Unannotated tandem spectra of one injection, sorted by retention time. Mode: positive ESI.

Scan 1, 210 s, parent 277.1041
91.8958[2]
130.0496[7]
148.0603[8]
183.1139[2]
234.9241[2]
235.1672[4]
277.1040[100]

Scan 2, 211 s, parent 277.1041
112.9296[4]
130.0282[14]
137.0835[8]
143.0575[3]
146.9810[23]
147.9937[46]
148.9747[7]
156.9692[7]
163.1471[12]
171.0851[10]
173.0154[3]
175.1662[5]
197.0815[6]
200.0450[14]
201.1561[8]
203.1348[67]
210.1439[5]
213.1179[7]
217.0663[5]
219.2804[6]
231.1201[18]
232.1402[21]
235.1638[8]
236.9030[3]
245.0896[6]
249.0447[4]
259.1040[100]
260.0806[20]

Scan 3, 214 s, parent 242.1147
88.0690[3]
110.0603[5]
111.1110[4]
113.0982[5]
136.9752[3]
145.0625[5]
168.1010[16]
177.0305[5]
185.1987[12]
195.2160[11]
196.1245[23]
197.2093[3]
200.1573[5]
210.2095[4]
214.2020[16]
224.1790[100]
225.1442[84]

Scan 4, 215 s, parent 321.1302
108.9838[6]
123.0879[9]
127.1109[7]
134.9089[4]
145.1836[11]
149.9864[7]
159.0841[10]
169.2039[5]
188.1656[6]
189.9930[15]
191.0237[18]
205.1811[17]
208.9270[42]
210.9371[65]
223.7809[6]
236.9981[5]
243.0822[7]
244.1829[5]
258.0096[14]
260.3286[5]
263.1118[9]
266.8434[7]
275.3279[6]
279.1227[7]
285.0999[29]
291.1726[18]
303.1231[100]
303.9966[41]

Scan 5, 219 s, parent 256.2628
98.0884[5]
109.0874[3]
112.0050[2]
123.9678[2]
138.1846[2]
149.0183[4]
163.2014[4]
195.1001[6]
199.1125[6]
210.2494[7]
212.0704[4]
214.9540[6]
219.2765[4]
224.1598[7]
238.2431[100]
239.1211[34]
240.0974[6]

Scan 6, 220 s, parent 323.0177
123.0085[4]
147.0970[4]
151.0453[5]
165.0368[11]
179.1629[4]
182.9365[13]
192.1117[8]
194.0443[7]
197.0547[5]
209.1191[16]
210.9114[100]
212.9086[27]
213.9846[9]
221.0903[4]
222.2724[5]
225.1141[7]
239.1113[8]
248.8696[4]
251.1178[8]
278.1463[7]
279.1144[17]
280.0350[5]
287.7530[29]
291.1493[5]
304.6765[32]
305.3503[43]
306.2119[41]
323.0158[31]

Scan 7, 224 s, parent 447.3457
83.0478[3]
99.1270[18]
141.0407[64]
149.1107[5]
260.1488[3]
275.2391[5]
289.1154[100]
300.7878[7]
306.1505[4]
307.2535[43]
309.0330[3]
314.0939[3]
315.2268[3]
324.1587[3]
328.1570[4]
334.0974[4]
343.2337[3]
359.1654[3]
375.2029[5]
385.0441[6]
387.1933[5]
402.3186[9]
415.1197[7]
427.2112[3]
429.2549[28]
430.1589[24]
431.1739[66]
438.2730[3]

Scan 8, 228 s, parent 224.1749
161.0988[6]
162.1209[3]
164.0285[3]
165.1991[3]
168.1093[4]
180.0082[3]
181.1211[11]
188.0571[5]
189.0169[3]
192.0924[5]
195.1199[4]
206.2141[29]
207.1578[100]
208.0108[7]

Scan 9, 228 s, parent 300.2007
100.9599[11]
103.8927[13]
133.0854[38]
136.0613[100]
139.1116[27]
146.8714[11]
194.1156[16]
213.1577[39]
241.1434[34]
268.1490[47]
282.1292[27]
282.1663[18]
282.2246[19]

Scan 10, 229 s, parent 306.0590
174.0380[100]
193.1219[14]
210.1480[8]
221.1106[4]
235.1794[4]
262.1368[17]
264.1948[9]
271.1682[6]
288.0682[4]
288.1583[4]
288.1920[6]
289.1780[50]

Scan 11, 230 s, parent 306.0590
169.1080[5]
174.0661[13]
174.9194[13]
193.1469[7]
210.2054[9]
211.1960[3]
214.1594[2]
217.0501[6]
234.1865[2]
235.1544[4]
236.1732[3]
243.2161[8]
245.2406[6]
246.0493[15]
247.1869[2]
248.2530[7]
253.3064[4]
260.3222[8]
261.2241[13]
262.2571[8]
264.2374[13]
271.1889[10]
274.2423[4]
276.1755[3]
278.1434[5]
287.2564[6]
288.1988[74]
289.1128[100]

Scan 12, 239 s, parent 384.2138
194.1052[8]
210.1109[5]
219.0992[3]
224.1848[6]
254.2752[5]
268.2622[4]
298.3114[2]
310.2508[2]
321.1536[9]
324.1120[14]
325.6775[3]
326.3071[4]
338.3313[4]
339.1885[17]
340.1408[3]
348.2363[4]
352.2578[14]
365.3934[4]
366.2281[100]
367.1909[17]

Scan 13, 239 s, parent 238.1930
128.0662[3]
141.0771[4]
151.8807[3]
156.1267[4]
177.0943[6]
180.1297[5]
182.1526[5]
184.1111[4]
188.1490[8]
190.9484[4]
192.0903[5]
193.1800[85]
194.9732[3]
195.9261[7]
203.1703[23]
208.9150[3]
220.0253[100]
221.0132[61]

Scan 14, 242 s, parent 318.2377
131.0093[3]
159.1763[3]
182.1334[3]
185.1499[3]
188.9978[5]
202.1778[5]
208.9523[13]
211.1478[5]
221.2602[3]
225.1023[6]
230.0994[6]
236.1730[4]
237.1600[3]
247.2650[4]
255.2109[19]
259.0682[5]
262.0973[3]
264.2337[18]
272.1759[9]
273.1715[21]
274.3439[13]
276.2624[10]
282.1843[6]
283.1525[27]
286.2090[9]
290.2856[8]
300.0798[100]
301.1461[48]

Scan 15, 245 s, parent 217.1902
91.9295[3]
96.0125[3]
96.1342[3]
111.0437[28]
117.0690[4]
133.1013[7]
153.1543[4]
155.0698[100]
173.0802[62]
175.1102[7]
189.1269[7]
199.0988[10]
217.1939[49]

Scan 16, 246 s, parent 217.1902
133.0892[3]
143.0719[4]
155.0790[19]
157.0789[3]
169.1771[4]
171.2195[6]
172.1532[100]
173.1151[31]
175.0730[5]
176.0123[2]
181.1689[3]
184.1488[3]
185.1005[3]
187.1998[2]
189.1804[2]
199.0943[30]
200.1140[9]

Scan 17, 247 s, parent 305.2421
174.0386[23]
221.1106[20]
245.0715[16]
260.9914[17]
270.1835[12]
287.2124[33]
288.1622[15]
288.1948[100]
289.2269[11]
291.0027[13]

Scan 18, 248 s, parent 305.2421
165.0920[5]
166.0188[3]
189.1608[5]
197.1063[4]
200.1118[9]
204.1227[3]
209.1171[9]
210.2069[6]
213.0970[5]
223.2510[7]
228.1927[4]
237.0420[5]
241.1917[3]
242.1624[9]
245.1227[17]
247.1952[4]
259.2827[18]
260.1489[23]
261.2635[8]
262.1243[3]
263.3035[5]
268.9614[12]
270.2157[12]
273.1914[9]
277.1835[4]
287.1220[100]
288.1330[22]
289.3185[7]

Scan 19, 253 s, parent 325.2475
247.1767[2]
255.1026[9]
262.1430[4]
272.1420[21]
273.1294[16]
290.1270[100]
291.1121[10]
293.1842[3]
307.1775[32]
308.1556[66]

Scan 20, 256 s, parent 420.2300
127.0695[3]
154.1148[2]
171.1335[5]
172.1025[4]
245.0594[3]
249.0772[37]
250.0454[51]
251.1130[2]
263.0696[21]
264.1007[2]
275.0291[3]
276.1218[7]
294.2733[3]
339.1823[4]
357.1903[10]
362.1868[4]
375.1882[12]
384.1375[16]
388.0741[4]
402.1632[100]
403.2263[14]
420.2258[13]

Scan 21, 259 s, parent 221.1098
83.1048[4]
90.1172[6]
102.1083[12]
119.0798[2]
121.1235[9]
123.0801[31]
135.1035[6]
143.1602[9]
145.1627[5]
147.1560[18]
157.1509[13]
160.1229[5]
161.0432[17]
165.0624[9]
174.0040[4]
175.0746[43]
176.1281[4]
177.1058[6]
178.9316[9]
185.2377[9]
191.1189[13]
193.1719[45]
203.0522[100]
204.0962[51]

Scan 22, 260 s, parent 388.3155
138.1276[85]
177.8126[11]
196.8708[13]
200.8644[12]
221.1086[34]
232.0914[36]
350.2267[31]
352.2447[100]
372.7326[14]

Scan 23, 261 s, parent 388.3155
221.0162[3]
294.2489[10]
307.1955[5]
312.2293[21]
325.1356[5]
330.2143[100]
330.8578[6]
343.2436[14]
350.2664[3]
352.1339[12]
356.2701[5]
370.1667[23]
371.2256[14]

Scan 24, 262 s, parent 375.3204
172.0805[100]
189.0966[2]
212.1648[25]
216.0473[11]
217.0775[13]
233.1482[3]
234.0755[7]
257.0861[11]
276.2196[3]
294.2121[58]
305.2206[8]
307.1860[23]
312.1816[60]
315.2372[3]
321.3058[6]
330.2838[9]
331.1484[4]
339.2935[10]
357.2184[39]
358.1567[14]

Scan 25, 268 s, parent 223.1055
109.0881[3]
110.9686[11]
121.0910[3]
141.8288[5]
153.1695[8]
157.0782[6]
163.1459[21]
165.1716[5]
177.0588[77]
178.0177[4]
179.0771[17]
187.0180[8]
191.2458[2]
195.0031[37]
205.0641[100]
206.0412[34]
207.0281[35]
208.9181[5]

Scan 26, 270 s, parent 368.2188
165.1222[2]
194.1081[12]
206.0460[3]
210.0951[3]
220.0210[3]
224.0092[7]
238.0876[12]
250.1020[5]
252.1457[3]
254.0254[3]
268.0907[3]
280.0116[3]
294.1256[3]
304.1086[3]
305.0798[8]
308.1502[4]
312.1201[2]
322.2235[4]
323.1995[13]
324.2095[2]
332.2005[5]
333.1511[10]
336.2958[13]
350.1291[100]
351.2120[14]

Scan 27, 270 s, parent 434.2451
98.9840[9]
155.1076[1]
166.0415[2]
167.0449[1]
170.1172[2]
204.0569[2]
206.0725[3]
218.0733[1]
231.0684[4]
232.0754[1]
233.0825[2]
245.0832[6]
246.0914[1]
247.0986[2]
249.0780[11]
249.1152[3]
250.1181[5]
262.0866[2]
263.0946[9]
275.0938[4]
371.1877[1]
381.1709[4]
398.1985[11]
399.1825[26]
416.2073[27]
416.2592[2]
416.2960[1]
434.2467[100]

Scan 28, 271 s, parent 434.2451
245.1116[5]
249.0520[5]
250.1002[4]
263.0815[15]
321.8820[3]
322.8924[4]
323.9112[3]
398.1720[16]
402.3103[3]
416.1908[100]
417.1927[5]

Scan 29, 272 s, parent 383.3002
96.8984[18]
127.1110[26]
136.0611[30]
154.1220[37]
165.1182[19]
180.9917[18]
181.9858[21]
186.1482[100]
198.1509[26]
247.2424[35]
248.0950[93]
297.1470[21]
364.2924[27]
367.1336[20]
371.9551[17]

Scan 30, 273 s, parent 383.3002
182.0597[3]
195.0963[2]
196.0670[3]
227.1755[2]
238.2387[3]
239.1560[3]
247.2185[3]
248.1059[3]
251.1971[3]
254.1492[2]
297.1534[2]
325.1802[100]
330.1856[2]
347.2686[7]
348.1619[2]
349.1776[10]
351.3603[35]
365.1653[40]
366.2188[14]

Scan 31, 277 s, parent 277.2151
93.0698[3]
95.0490[7]
95.0854[5]
107.0852[5]
109.1010[5]
119.0854[3]
121.1009[6]
133.1010[4]
135.1165[8]
145.1006[3]
147.1164[4]
149.1321[7]
151.1113[5]
161.1320[3]
163.1478[3]
165.1270[17]
171.1165[2]
175.1477[3]
179.1426[6]
207.1372[5]
221.1524[4]
241.1944[3]
249.2205[3]
259.1835[6]
259.2046[9]
260.1641[3]
260.2085[5]
277.2127[100]

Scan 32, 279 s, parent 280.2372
96.0668[2]
123.1031[6]
148.9596[3]
161.1006[11]
167.1277[4]
170.1057[3]
182.1958[8]
184.1389[7]
197.1704[5]
210.1539[3]
227.1117[3]
235.0955[11]
237.0282[3]
245.3014[26]
262.1399[39]
263.3073[100]

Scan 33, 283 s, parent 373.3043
158.1953[9]
163.1050[4]
172.1991[10]
179.0577[4]
187.0842[15]
188.1631[4]
210.2387[7]
224.2156[7]
227.1437[4]
228.1621[12]
233.1064[37]
235.0948[4]
246.1975[4]
290.0863[20]
291.2599[5]
292.2326[22]
308.2752[14]
309.2014[6]
310.2260[23]
325.2808[6]
327.1335[6]
328.2682[100]
337.3175[11]
338.2636[7]
341.3403[14]
355.2792[54]
356.2575[61]
357.1649[8]

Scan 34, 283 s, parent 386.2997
111.9574[6]
161.0449[6]
194.1144[12]
340.1478[15]
348.2139[9]
350.2295[100]
368.3377[6]

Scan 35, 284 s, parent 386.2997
97.0970[7]
168.7895[8]
172.0214[6]
194.1180[7]
230.2487[6]
245.1902[6]
254.0312[5]
256.1451[9]
262.2431[7]
286.1520[5]
290.0866[8]
292.1937[6]
295.2666[7]
298.0804[6]
301.2598[8]
305.3097[10]
308.0612[10]
321.9844[5]
323.2238[22]
328.2096[20]
333.1889[6]
340.1965[15]
341.1441[42]
350.2780[100]
354.2495[13]
358.1833[10]
368.1966[91]
369.2343[46]

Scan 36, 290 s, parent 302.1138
129.0838[27]
221.0288[28]
221.1082[100]
248.7365[35]
284.1657[55]

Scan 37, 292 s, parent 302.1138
102.0738[9]
121.1493[12]
151.1032[7]
170.0853[9]
187.1981[7]
201.9359[5]
212.1930[4]
213.0808[3]
215.1637[13]
221.1915[6]
226.2125[11]
228.1553[4]
229.1201[5]
232.0872[5]
239.1474[13]
240.1547[3]
242.1775[11]
243.1524[4]
244.2497[4]
256.9872[16]
258.1847[5]
260.1269[7]
266.1903[14]
267.0593[18]
273.1859[6]
284.1850[100]
285.1491[83]
285.8474[6]

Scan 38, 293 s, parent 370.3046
199.1118[5]
266.9038[2]
289.2238[3]
307.1577[9]
311.2041[3]
317.2296[2]
324.2433[3]
325.1923[100]
326.2108[2]
328.1597[5]
338.2103[6]
352.1718[24]
353.1997[12]

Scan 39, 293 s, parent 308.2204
135.0799[2]
137.0955[3]
152.1067[2]
153.0907[2]
163.1112[3]
165.0906[5]
170.1171[10]
175.1114[5]
177.0901[2]
179.1063[5]
193.1219[15]
205.1220[3]
207.1378[3]
210.1480[4]
221.1528[5]
245.1892[8]
255.1736[6]
263.1999[6]
272.2001[3]
273.1843[34]
290.2104[20]
291.1942[100]
308.2189[86]

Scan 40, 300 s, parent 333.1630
113.0943[9]
151.0593[6]
165.1565[11]
166.1086[7]
181.1759[6]
192.9780[6]
203.9925[5]
205.2627[7]
213.9240[9]
221.1199[76]
229.2303[6]
231.0103[11]
233.0767[13]
248.1262[6]
249.2043[5]
250.1199[7]
255.1419[22]
261.1600[14]
273.1064[10]
287.9992[8]
290.3362[53]
291.1895[7]
297.2083[6]
299.3452[11]
301.2684[15]
305.1794[10]
315.1689[100]
316.2109[13]

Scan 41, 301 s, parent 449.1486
137.0454[39]
138.0486[9]
147.1166[6]
166.0417[9]
170.0948[5]
193.1222[5]
201.1584[6]
206.0726[19]
207.0762[7]
223.0987[9]
233.0829[10]
234.0866[11]
247.0987[11]
248.1022[18]
249.1145[84]
251.1123[11]
260.9917[40]
278.2190[7]
294.2407[6]
295.2422[5]
337.0229[61]
393.0852[100]
397.1711[6]
413.2191[13]
414.2012[27]
431.2287[39]
432.2684[18]
449.1485[43]

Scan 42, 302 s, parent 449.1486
249.0789[5]
295.2496[4]
393.1041[100]
413.2420[4]
430.2543[6]
431.2488[44]
432.3070[4]

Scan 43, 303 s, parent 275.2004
119.1170[3]
123.0952[4]
128.9987[10]
131.0805[3]
147.0891[7]
149.0726[8]
151.0924[8]
159.1044[7]
163.1150[15]
165.1847[3]
173.1298[5]
177.1109[11]
181.1603[3]
183.1109[5]
187.1735[6]
191.2182[5]
205.1670[3]
207.1689[3]
214.0753[3]
215.1438[9]
229.2181[22]
232.8525[4]
239.1850[6]
240.2267[3]
243.0265[5]
247.1283[35]
257.2253[100]
258.1674[19]

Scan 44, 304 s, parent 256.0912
111.0112[13]
179.0190[11]
206.9931[10]
219.0420[4]
220.0342[7]
224.0992[10]
225.0169[90]
237.1251[31]
238.0217[100]
239.1147[14]

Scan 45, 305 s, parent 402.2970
155.1650[5]
185.1760[7]
224.9990[3]
233.1939[4]
241.1369[3]
271.1219[3]
274.0394[3]
292.2477[9]
302.3044[5]
304.2720[5]
308.1554[4]
314.3102[3]
319.9604[3]
321.1525[12]
326.2768[4]
327.1404[4]
329.2823[4]
339.1802[89]
339.9950[4]
344.2326[25]
357.1089[100]
357.7242[5]
366.2427[12]
367.2664[4]
370.2592[9]
383.7291[6]
384.3582[36]
385.1677[17]

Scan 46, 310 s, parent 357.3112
113.0744[6]
115.0517[6]
133.0387[8]
152.0978[5]
170.1243[7]
188.0604[6]
245.1193[18]
251.1643[5]
257.0498[5]
258.2678[6]
269.1927[4]
292.2682[5]
293.1620[5]
294.2903[57]
299.2157[6]
303.3046[4]
304.2690[4]
307.1166[6]
308.1592[6]
311.2198[5]
312.2586[16]
319.2528[4]
321.3488[18]
322.2448[9]
325.3223[11]
326.9516[4]
339.1967[82]
340.2596[100]

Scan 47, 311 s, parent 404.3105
95.0854[5]
140.1067[4]
141.0906[4]
149.0957[4]
157.1332[7]
158.1171[7]
161.1320[2]
185.1269[2]
206.0726[13]
218.0723[8]
233.0835[43]
247.0990[55]
248.0830[8]
249.1958[3]
259.2054[4]
263.0945[2]
265.1910[3]
276.2309[3]
303.1253[3]
304.1092[3]
321.1357[16]
369.1720[13]
386.1986[100]
386.2804[6]
387.1859[5]

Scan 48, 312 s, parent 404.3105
158.1437[2]
185.0883[17]
228.1585[6]
233.0311[5]
247.0724[48]
276.1574[28]
294.2225[8]
321.1906[3]
323.2191[4]
341.2049[12]
359.1869[13]
369.0983[2]
386.2095[100]
387.2744[5]

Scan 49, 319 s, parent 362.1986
157.0908[7]
159.0940[5]
170.1151[3]
206.0960[10]
223.1978[4]
279.0609[96]
344.3971[6]
345.1701[100]

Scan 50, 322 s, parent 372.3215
102.0625[35]
111.0434[87]
114.8376[28]
129.0549[100]
307.2379[55]
354.2018[69]
354.2962[44]
355.1534[52]

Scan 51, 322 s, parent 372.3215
128.9718[10]
147.0267[15]
168.9190[7]
172.8871[5]
202.1186[5]
242.1151[14]
244.1079[6]
251.1806[8]
254.1464[7]
259.2341[12]
260.1737[35]
289.9945[5]
291.2457[20]
293.1303[8]
295.1166[5]
296.1782[18]
307.1969[22]
309.1711[63]
314.0233[5]
327.0171[100]
327.9218[7]
330.1716[6]
336.4073[5]
337.1761[5]
340.2370[7]
354.1661[90]
355.1409[46]
356.1009[21]

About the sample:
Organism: Mus musculus
Acquired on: LTQ Orbitrap Velos
Extract: MPLEx chloroform/methanol, lipid phase
Time: 6 days
Method: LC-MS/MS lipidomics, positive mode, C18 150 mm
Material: brain cortex
Treatment: wild-type West Nile virus
Strain: C57BL/6J
Title: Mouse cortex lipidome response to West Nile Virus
